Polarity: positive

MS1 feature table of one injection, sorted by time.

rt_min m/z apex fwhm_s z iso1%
10.01 359.239 5.5e3 56 1 19
10.01 248.055 4.1e3 5 - -
10.01 494.315 3.5e3 35 1 25
10.01 809.583 3.5e3 43 - -
10.01 229.139 1.1e4 16 1 28
10.01 780.548 4.9e3 19 - -
10.03 488.358 4.9e3 27 - -
10.10 137.107 4.6e3 37 - -
10.10 248.055 3.8e3 10 1 18
10.14 558.484 1.0e4 5 1 35
10.14 518.491 6.4e3 6 1 39
10.15 492.476 4.5e3 3 - -
10.18 229.139 9.4e3 4 - -
10.22 220.023 5.9e3 7 - -
10.23 761.585 5.7e3 25 - -
10.25 229.142 9.8e3 9 - -
10.25 137.106 4.8e3 27 - -
10.26 217.104 1.2e4 104 - -
10.29 220.026 4.8e3 3 - -
10.38 761.593 4.6e3 2 1 32
10.41 361.237 3.9e3 2 - -
10.41 236.073 6.0e3 5 - -
10.41 761.585 4.7e3 4 - -
10.42 229.139 8.6e3 4 - -
10.43 229.142 9.1e3 2 - -
10.43 220.023 5.4e3 8 - -
10.45 248.055 3.5e3 13 - -
10.46 220.026 6.9e3 5 1 12
10.47 234.040 1.7e4 30 1 15
10.47 361.233 4.5e3 3 - -
10.49 164.117 3.6e3 10 - -
10.50 132.101 3.5e3 3 - -
10.50 370.356 1.6e4 3 - -
10.50 312.326 1.2e4 2 - -
10.50 141.000 1.1e4 1 - -
10.50 280.096 6.8e3 1 - -
10.50 167.998 4.0e3 2 - -
10.51 111.091 1.8e4 4 1 9
10.51 150.102 8.3e3 8 - -
10.51 274.273 3.8e3 4 1 27
10.51 109.075 7.7e3 146 - -
10.51 768.577 4.0e3 4 - -
10.52 124.202 2.2e4 6 - -
10.53 97.076 1.1e4 4 - -
10.56 102.128 2.9e4 6 1 7
10.56 279.092 1.0e4 15 - -
10.56 199.187 5.2e3 39 - -
10.56 185.114 1.1e4 4 1 9
10.56 338.341 4.7e3 4 1 27
10.58 106.059 3.0e4 1 - -
10.58 361.236 2.3e4 3 - -
10.58 145.265 1.7e4 1 - -
10.58 229.142 1.5e4 1 - -
10.58 149.931 1.4e4 2 - -
10.58 301.074 8.4e3 3 1 19
10.58 425.213 6.4e3 2 1 22
10.58 326.878 6.3e3 3 - -
10.58 204.123 5.7e3 3 - -
10.58 316.930 4.7e3 2 - -
10.58 62.931 4.7e3 2 - -
10.58 337.104 4.0e3 3 - -
10.58 158.964 2.9e4 3 - -
10.58 669.418 2.6e4 2 1 30
10.58 359.239 2.0e4 3 1 17
10.58 217.104 1.9e4 3 - -
10.58 463.218 1.5e4 2 - -
10.58 148.087 1.5e4 3 - -
10.58 121.966 1.4e4 2 - -
10.58 713.444 1.2e4 2 1 35
10.58 138.102 1.1e4 17 - -
10.58 532.384 1.0e4 5 1 28
10.58 441.236 8.7e3 3 - -
10.58 189.113 8.6e3 3 - -
10.58 421.210 8.0e3 1 - -
10.58 447.902 6.2e3 2 - -
10.58 162.103 6.1e3 6 - -
10.58 191.129 5.8e3 2 - -
10.58 488.356 5.2e3 4 - -
10.58 177.114 5.1e3 6 - -
10.58 190.107 4.6e3 7 - -
10.58 175.097 3.9e3 7 - -
10.58 216.128 3.6e3 3 - -
10.58 415.218 3.5e3 3 - -
10.59 110.071 9.2e3 145 - -
10.59 620.438 9.2e3 3 - -
10.59 664.463 5.9e3 2 - -
10.59 879.582 2.4e4 1 - -
10.59 866.512 8.1e3 1 - -
10.59 213.112 4.0e3 2 - -
10.60 830.559 2.4e4 3 - -
10.60 816.578 2.4e4 3 1 37
10.60 860.613 1.5e4 2 1 50
10.60 749.512 1.5e4 1 - -
10.60 721.474 1.3e4 2 - -
10.60 828.531 1.0e4 2 - -
10.60 858.587 1.0e4 2 - -
10.60 810.885 7.4e3 2 - -
10.60 875.568 5.0e3 2 - -
10.60 793.559 2.9e4 2 - -
10.60 273.917 2.9e4 2 - -
10.60 742.530 2.6e4 2 1 47
10.60 870.543 2.6e4 2 - -
10.60 404.784 2.6e4 2 2 52
10.60 764.546 2.5e4 2 - -
10.60 477.759 2.5e4 2 - -
10.60 494.808 2.3e4 1 - -
10.60 797.622 2.1e4 3 - -
10.60 765.547 2.1e4 1 2 87
10.60 385.901 1.9e4 1 - -
10.60 830.566 1.7e4 2 - -
10.60 346.261 1.5e4 2 - -
10.60 785.067 1.3e4 1 - -
10.60 784.866 1.3e4 2 - -
10.60 750.035 1.2e4 2 - -
10.60 473.734 1.0e4 2 - -
10.60 399.977 9.8e3 1 - -
10.60 807.086 9.4e3 1 - -
10.60 784.060 9.0e3 1 - -
10.60 199.951 7.9e3 2 - -
10.60 417.795 7.7e3 2 - -
10.60 739.459 7.5e3 2 - -
10.60 758.046 7.0e3 2 - -
10.60 878.696 6.3e3 2 - -
10.60 803.516 4.9e3 2 - -
10.61 577.520 3.1e4 3 1 43
10.61 426.318 2.5e4 2 2 52
10.61 627.534 2.5e4 3 1 39
10.61 463.748 2.4e4 2 - -
10.61 842.519 2.3e4 2 - -
10.61 702.545 2.3e4 2 - -
10.61 838.625 2.3e4 3 1 40
10.61 405.786 2.2e4 2 2 53
10.61 425.785 2.1e4 2 - -
10.61 764.059 2.0e4 2 - -
10.61 502.322 2.0e4 2 - -
10.61 336.220 1.9e4 2 - -
10.61 689.558 1.9e4 2 1 57
10.61 717.586 1.8e4 2 - -
10.61 339.218 1.8e4 2 - -
10.61 776.552 1.7e4 2 1 70
10.61 822.635 1.6e4 1 1 37
10.61 794.070 1.6e4 1 - -
10.61 736.586 1.5e4 1 - -
10.61 364.259 1.5e4 2 - -
10.61 395.759 1.5e4 3 2 56
10.61 410.764 1.4e4 2 2 53
10.61 601.521 1.4e4 3 - -
10.61 257.939 1.4e4 2 - -
10.61 594.485 1.4e4 2 - -
10.61 820.611 1.4e4 3 - -
10.61 143.981 1.3e4 2 - -
10.61 406.789 1.3e4 2 - -
10.61 391.270 1.3e4 2 - -
10.61 331.845 1.2e4 1 - -
10.61 218.911 1.2e4 2 - -
10.61 456.761 1.2e4 2 2 71
10.61 856.710 1.2e4 1 1 69
10.61 701.533 1.1e4 3 - -
10.61 490.814 1.1e4 2 - -
10.61 423.768 1.1e4 2 - -
10.61 385.280 9.9e3 2 - -
10.61 345.213 9.5e3 2 - -
10.61 293.179 8.8e3 2 - -
10.61 370.754 8.4e3 3 - -
10.61 216.950 8.2e3 2 - -
10.61 475.218 8.0e3 2 - -
10.61 229.893 7.6e3 1 - -
10.61 868.538 7.5e3 3 - -
10.61 548.409 7.4e3 3 - -
10.61 831.696 7.2e3 1 - -
10.61 738.526 7.0e3 2 - -
10.61 802.678 6.5e3 1 - -
10.61 360.849 6.3e3 2 - -
10.61 538.380 5.6e3 2 - -
10.61 611.540 5.2e3 2 - -
10.61 388.828 4.3e3 3 - -
10.61 247.894 2.9e4 7 - -
10.61 343.286 2.8e4 2 - -
10.61 700.520 2.1e4 2 - -
10.61 380.265 1.7e4 2 - -
10.61 575.505 1.7e4 3 1 38
10.61 408.772 1.5e4 2 - -
10.61 476.310 1.5e4 2 - -
10.61 753.538 1.5e4 2 - -
10.61 378.752 1.3e4 3 - -
10.61 472.733 1.2e4 2 - -
10.61 347.818 1.2e4 11 - -
10.61 390.776 1.2e4 3 - -
10.61 716.516 1.1e4 2 - -
10.61 369.740 9.5e3 2 - -
10.61 816.704 9.2e3 2 - -
10.61 381.743 9.0e3 2 - -
10.61 370.250 8.2e3 3 - -
10.61 463.258 7.1e3 3 - -
10.61 420.768 6.9e3 2 - -
10.61 625.516 6.8e3 3 - -
10.62 407.758 2.3e4 2 2 48
10.62 100.957 2.2e4 3 - -
10.62 299.892 1.5e4 3 - -
10.62 242.913 1.2e4 5 - -
10.62 394.746 8.2e3 2 - -
10.62 599.499 7.1e3 4 - -
10.62 451.749 4.9e3 3 - -
10.62 480.722 4.9e3 2 - -
10.62 163.992 2.2e4 3 - -
10.62 303.884 9.9e3 6 - -
10.62 481.228 9.4e3 3 - -
10.62 167.986 9.2e3 3 - -
10.62 327.205 5.2e3 2 - -
10.62 135.991 5.1e3 3 - -
10.62 925.509 4.8e3 2 - -
10.63 943.401 2.4e4 1 - -
10.63 945.399 2.0e4 1 1 34
10.63 124.956 1.8e4 4 - -
10.63 369.352 1.7e4 3 1 28
10.63 182.961 1.2e4 1 - -
10.63 971.421 1.1e4 1 - -
10.63 941.388 8.6e3 1 - -
10.63 217.107 5.7e3 4 - -
10.63 189.113 5.0e3 4 - -
10.63 100.511 4.1e3 6 - -
10.63 175.098 3.6e3 4 - -
10.63 90.507 2.8e4 5 - -
10.63 174.954 2.7e4 3 - -
10.63 241.884 2.7e4 3 - -
10.63 115.963 1.9e4 6 - -
10.63 126.971 1.3e4 4 - -
10.63 163.098 9.9e3 6 - -
10.63 238.943 9.7e3 4 - -
10.63 108.961 7.2e3 6 - -
10.63 69.995 4.8e3 5 - -
10.63 200.973 4.7e3 4 - -
10.63 213.894 4.5e3 3 - -
10.64 225.911 3.0e4 3 - -
10.64 133.928 1.4e4 3 - -
10.64 186.956 1.2e4 7 - -
10.64 91.505 1.2e4 5 - -
10.64 156.986 9.2e3 5 - -
10.64 279.092 8.8e3 22 - -
10.64 149.082 7.5e3 5 - -
10.64 237.862 7.2e3 2 - -
10.64 223.987 7.0e3 3 - -
10.64 201.975 6.8e3 3 - -
10.64 117.959 6.3e3 6 - -
10.64 245.914 5.8e3 2 - -
10.64 101.950 5.6e3 8 - -
10.64 259.895 5.2e3 6 - -
10.64 204.888 4.6e3 4 - -
10.64 247.167 2.4e4 4 - -
10.64 111.984 2.1e4 14 - -
10.64 184.002 1.9e4 10 - -
10.64 125.082 1.4e4 6 - -
10.64 258.887 1.4e4 32 - -
10.64 278.891 1.3e4 3 - -
10.64 165.113 9.9e3 5 - -
10.64 99.514 9.2e3 6 - -
10.64 261.891 6.6e3 5 - -
10.64 223.990 6.4e3 8 - -
10.64 296.860 4.5e3 3 - -
10.65 118.066 1.6e4 10 - -
10.65 98.513 7.8e3 22 - -
10.65 129.953 7.6e3 44 - -
10.65 127.968 7.2e3 4 - -
10.66 68.994 1.3e4 17 - -
10.66 61.008 1.1e4 9 - -
10.66 156.041 8.7e3 10 - -
10.66 184.984 4.8e3 6 - -
10.66 257.975 3.8e3 2 - -
10.66 99.986 3.5e3 5 - -
10.66 73.532 5.4e3 10 - -
10.66 136.464 5.4e3 8 - -
10.66 233.965 3.6e3 10 - -
10.67 275.888 1.8e4 9 - -
10.67 167.549 5.1e3 18 - -
10.67 149.956 8.4e3 7 - -
10.67 56.968 4.9e3 4 - -
10.68 392.815 1.2e4 7 - -
10.68 82.015 8.6e3 14 - -
10.68 189.961 6.0e3 6 - -
10.68 56.966 4.9e3 14 - -
10.68 176.971 9.4e3 19 - -
10.68 209.944 4.3e3 12 - -
10.68 245.914 4.0e3 6 - -
10.69 325.870 4.9e3 11 - -
10.69 167.013 2.5e4 17 - -
10.69 331.842 8.0e3 9 - -
10.69 231.907 7.1e3 5 - -
10.69 282.903 4.9e3 2 - -
10.69 262.919 4.0e3 2 - -
10.70 272.936 9.0e3 6 - -
10.70 237.910 6.7e3 8 - -
10.70 244.946 5.7e3 10 - -
10.70 89.941 5.7e3 13 - -
10.70 372.870 3.9e3 9 1 28
10.70 112.957 2.9e4 13 - -
10.70 123.040 1.8e4 15 - -
10.70 232.927 1.3e4 9 - -
10.70 272.933 8.6e3 9 - -
10.70 273.955 6.6e3 2 - -
10.71 257.979 4.6e3 8 - -
10.71 260.925 2.4e4 8 - -
10.71 154.004 5.5e3 14 - -
10.71 338.900 3.5e3 13 - -
10.72 131.969 1.1e4 8 - -
10.72 297.874 9.7e3 12 - -
10.72 315.879 4.2e3 8 - -
10.73 171.993 1.8e4 20 - -
10.73 168.024 4.5e3 16 - -
10.75 236.939 1.1e4 22 - -
10.75 176.555 4.7e3 80 - -
10.75 210.938 4.1e3 6 - -
10.76 261.895 4.6e3 3 - -
10.77 279.913 3.8e3 11 - -
10.77 148.977 7.1e3 17 - -
10.78 302.928 8.1e3 18 - -
10.78 231.907 4.4e3 2 - -
10.79 363.895 3.6e3 15 - -
10.80 202.998 3.9e3 5 - -
10.80 210.936 3.6e3 27 - -
10.80 218.974 1.5e4 10 - -
10.84 231.901 4.2e3 5 - -
10.85 307.905 6.0e3 60 - -
10.85 202.995 3.7e3 4 - -
10.85 202.998 4.2e3 17 - -
10.86 248.900 6.7e3 9 - -
10.86 247.891 6.2e3 9 - -
10.86 277.870 5.3e3 2 - -
10.87 288.920 3.7e3 11 - -
10.88 323.879 5.7e3 32 - -
10.88 199.975 5.1e3 16 - -
10.89 259.892 8.7e3 3 - -
10.89 318.899 1.0e4 23 - -
10.89 155.991 5.7e3 10 - -
10.89 166.470 4.6e3 24 - -
10.90 276.895 1.0e4 23 - -
10.90 252.968 3.8e3 3 - -
10.90 111.971 1.4e4 7 - -
10.91 234.946 8.0e3 28 - -
10.91 246.864 4.2e3 3 - -
10.91 261.898 6.0e3 22 - -
10.91 175.535 4.1e3 19 - -
10.91 157.465 3.8e3 19 - -
10.92 336.908 4.5e3 25 - -
10.92 152.996 3.9e3 30 - -
10.93 334.871 6.9e3 22 - -
10.94 287.889 2.2e4 25 - -
10.94 231.904 3.8e3 7 - -
10.94 259.895 9.6e3 8 - -
10.95 295.881 4.5e3 12 - -
10.95 252.971 4.3e3 3 - -
10.95 246.861 4.3e3 11 - -
10.96 252.968 3.6e3 4 - -
10.96 72.938 4.7e3 48 - -
10.97 259.892 9.7e3 3 - -
11.00 259.895 9.3e3 14 - -
11.00 316.055 3.0e4 1 - -
11.00 88.952 2.6e4 1 - -
11.00 198.938 1.5e4 2 - -
11.00 77.038 1.2e4 1 - -
11.00 131.085 1.1e4 2 - -
11.00 350.834 9.8e3 2 - -
11.00 280.094 6.1e3 1 - -
11.00 192.940 3.6e3 3 - -
11.01 200.996 1.2e4 34 - -
11.01 193.929 4.1e3 19 - -
11.02 295.884 4.3e3 2 - -
11.04 230.893 1.8e4 9 - -
11.04 111.969 1.2e4 20 - -
11.05 355.040 4.3e3 10 - -
11.05 279.913 4.2e3 6 - -
11.06 236.942 8.6e3 2 - -
11.06 248.904 5.6e3 4 - -
11.07 273.951 1.1e4 20 - -
11.08 355.044 4.6e3 5 1 35
11.08 246.864 3.5e3 2 - -
11.08 145.957 6.2e3 31 - -
11.08 248.900 5.8e3 3 - -
11.09 295.881 4.0e3 23 - -
11.10 155.979 5.4e3 9 - -
11.10 97.970 1.9e4 7 - -
11.10 146.975 4.8e3 3 - -
11.11 219.896 6.0e3 3 - -
11.11 146.977 4.4e3 12 - -
11.12 218.974 7.2e3 6 - -
11.13 273.955 1.1e4 1 - -
11.14 305.900 5.5e3 30 - -
11.15 355.039 5.3e3 6 - -
11.15 248.904 5.0e3 2 - -
11.16 236.939 8.2e3 19 - -
11.17 257.975 3.6e3 3 - -
11.18 276.895 6.3e3 3 - -
11.18 220.169 3.8e3 4 - -
11.19 272.933 3.5e3 4 - -
11.21 219.899 6.6e3 21 - -
11.21 279.907 4.2e3 4 - -
11.21 220.026 3.5e3 9 - -
11.22 236.942 7.9e3 4 - -
11.23 230.893 1.6e4 8 - -
11.23 248.900 5.0e3 3 - -
11.24 218.977 6.2e3 10 - -
